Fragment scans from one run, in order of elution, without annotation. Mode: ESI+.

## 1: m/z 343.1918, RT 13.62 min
mz[311.225]=100 mz[325.276]=36 mz[279.350]=15 mz[315.221]=15 mz[255.141]=15 mz[298.260]=13 mz[299.272]=13 mz[287.356]=12 mz[300.277]=11 mz[297.192]=10 mz[283.191]=10 mz[241.195]=10 mz[326.381]=9 mz[312.229]=8 mz[277.318]=8 mz[286.359]=7 mz[240.132]=6 mz[254.220]=6

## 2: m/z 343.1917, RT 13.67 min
mz[311.285]=100 mz[325.289]=35 mz[315.117]=23 mz[255.157]=21 mz[241.208]=18 mz[287.314]=18 mz[283.316]=16 mz[300.190]=16 mz[269.256]=15 mz[326.318]=14 mz[286.328]=14 mz[299.257]=12 mz[240.233]=11 mz[297.312]=10 mz[227.206]=10 mz[339.348]=9 mz[211.077]=7 mz[281.156]=6

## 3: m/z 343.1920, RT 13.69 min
mz[311.211]=100 mz[325.232]=57 mz[300.286]=21 mz[299.281]=19 mz[255.177]=17 mz[287.253]=16 mz[269.176]=16 mz[315.156]=16 mz[241.123]=14 mz[283.196]=14 mz[297.143]=10 mz[285.227]=10 mz[268.321]=10 mz[326.340]=9 mz[298.362]=9 mz[240.257]=8 mz[227.116]=7 mz[312.175]=7

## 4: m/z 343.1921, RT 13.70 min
mz[311.288]=100 mz[325.278]=41 mz[299.219]=22 mz[297.250]=22 mz[279.282]=19 mz[287.349]=17 mz[300.263]=15 mz[255.123]=15 mz[298.272]=12 mz[283.282]=12 mz[315.289]=12 mz[277.313]=11 mz[240.192]=10 mz[241.097]=9 mz[269.251]=7 mz[313.359]=7 mz[326.257]=6 mz[227.151]=6

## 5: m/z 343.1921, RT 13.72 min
mz[311.196]=100 mz[325.234]=40 mz[286.250]=23 mz[300.183]=22 mz[269.230]=21 mz[299.230]=19 mz[315.214]=18 mz[279.261]=18 mz[255.168]=18 mz[287.270]=17 mz[297.276]=15 mz[298.306]=14 mz[283.070]=11 mz[240.251]=11 mz[312.185]=10 mz[284.034]=10 mz[323.315]=10 mz[241.130]=9

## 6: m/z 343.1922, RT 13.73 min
mz[311.205]=100 mz[325.264]=44 mz[283.075]=23 mz[286.312]=20 mz[299.196]=20 mz[279.276]=18 mz[287.226]=17 mz[269.233]=15 mz[255.133]=14 mz[297.249]=12 mz[315.278]=12 mz[298.172]=11 mz[323.229]=11 mz[300.100]=10 mz[293.214]=10 mz[277.230]=9 mz[339.301]=8 mz[313.268]=8

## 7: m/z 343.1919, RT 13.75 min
mz[311.203]=100 mz[325.235]=48 mz[283.071]=25 mz[299.251]=24 mz[255.130]=20 mz[297.240]=17 mz[300.177]=16 mz[315.255]=15 mz[279.315]=14 mz[240.034]=12 mz[269.222]=11 mz[298.236]=10 mz[254.117]=10 mz[326.238]=9 mz[268.284]=8 mz[301.240]=7 mz[277.348]=7 mz[241.083]=7

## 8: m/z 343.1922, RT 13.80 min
mz[311.262]=100 mz[325.266]=34 mz[300.214]=22 mz[298.362]=19 mz[283.222]=19 mz[279.334]=17 mz[255.173]=15 mz[299.309]=14 mz[326.298]=14 mz[287.274]=13 mz[241.240]=12 mz[269.211]=12 mz[240.187]=12 mz[286.315]=12 mz[297.212]=12 mz[315.158]=8 mz[284.219]=7 mz[213.069]=7

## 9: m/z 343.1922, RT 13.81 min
mz[311.243]=100 mz[325.304]=40 mz[283.020]=22 mz[299.138]=22 mz[300.163]=20 mz[297.282]=20 mz[255.179]=19 mz[287.290]=16 mz[269.283]=15 mz[279.337]=14 mz[298.275]=12 mz[315.080]=12 mz[301.370]=11 mz[312.190]=10 mz[241.224]=9 mz[277.290]=8 mz[326.399]=8 mz[254.145]=6

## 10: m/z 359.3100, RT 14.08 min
mz[341.393]=100 mz[327.286]=52 mz[331.324]=21 mz[239.257]=10 mz[345.255]=5

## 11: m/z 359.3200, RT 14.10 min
mz[341.395]=100 mz[327.339]=50 mz[331.358]=18 mz[239.288]=9 mz[345.326]=6

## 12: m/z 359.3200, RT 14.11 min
mz[341.393]=100 mz[327.310]=44 mz[331.318]=16 mz[239.268]=9 mz[345.285]=5

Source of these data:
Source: Homo sapiens
Instrument: LTQ Orbitrap Velos (Thermo Scientific)
Material: maternal plasma
Project: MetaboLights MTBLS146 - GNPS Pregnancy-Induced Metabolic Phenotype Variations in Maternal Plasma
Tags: Homo sapiens
